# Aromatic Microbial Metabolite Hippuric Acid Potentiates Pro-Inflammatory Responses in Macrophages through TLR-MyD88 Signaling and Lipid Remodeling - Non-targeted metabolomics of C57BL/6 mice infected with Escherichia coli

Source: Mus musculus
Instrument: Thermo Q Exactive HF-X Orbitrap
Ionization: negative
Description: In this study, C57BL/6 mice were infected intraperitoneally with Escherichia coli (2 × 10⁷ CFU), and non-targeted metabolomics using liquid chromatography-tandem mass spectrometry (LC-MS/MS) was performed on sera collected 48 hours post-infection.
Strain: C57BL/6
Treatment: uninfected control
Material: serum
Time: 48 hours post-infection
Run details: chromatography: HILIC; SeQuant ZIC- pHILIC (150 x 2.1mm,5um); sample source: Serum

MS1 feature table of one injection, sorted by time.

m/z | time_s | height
351.1579 | 168 | 2.1e6
454.0929 | 168 | 1.9e6
175.0724 | 168 | 1.9e6
212.9996 | 168 | 1.7e6
132.0454 | 168 | 1.2e6
241.1810 | 168 | 1.2e6
80.9651 | 168 | 1.2e6
237.1132 | 168 | 1.1e6
707.3360 | 168 | 9.6e5
271.1916 | 168 | 9.1e5
731.3363 | 168 | 9.0e5
462.2715 | 168 | 6.7e5
429.1769 | 168 | 5.4e5
160.5716 | 168 | 5.4e5
102.3111 | 168 | 2.9e5
155.0713 | 169 | 2.5e5
88.0120 | 170 | 4.2e6
151.0512 | 170 | 2.9e6
528.2791 | 170 | 2.1e6
103.0036 | 170 | 9.7e5
113.0356 | 170 | 8.1e5
319.1316 | 170 | 5.8e5
199.9968 | 170 | 5.5e5
133.0581 | 170 | 4.4e5
111.9471 | 170 | 4.2e5
114.0560 | 170 | 3.5e5
139.0229 | 170 | 3.1e5
172.0615 | 170 | 3.1e5
207.1026 | 170 | 2.7e5
109.0294 | 170 | 2.5e5
110.9756 | 171 | 2.0e6
261.0881 | 171 | 3.4e5
283.1914 | 171 | 3.0e5
620.2927 | 171 | 2.7e5
116.0797 | 171 | 2.4e5
182.0458 | 172 | 3.5e5
167.0461 | 172 | 3.4e5
174.9871 | 172 | 3.0e5
87.2455 | 172 | 2.5e5
229.1444 | 174 | 5.3e5
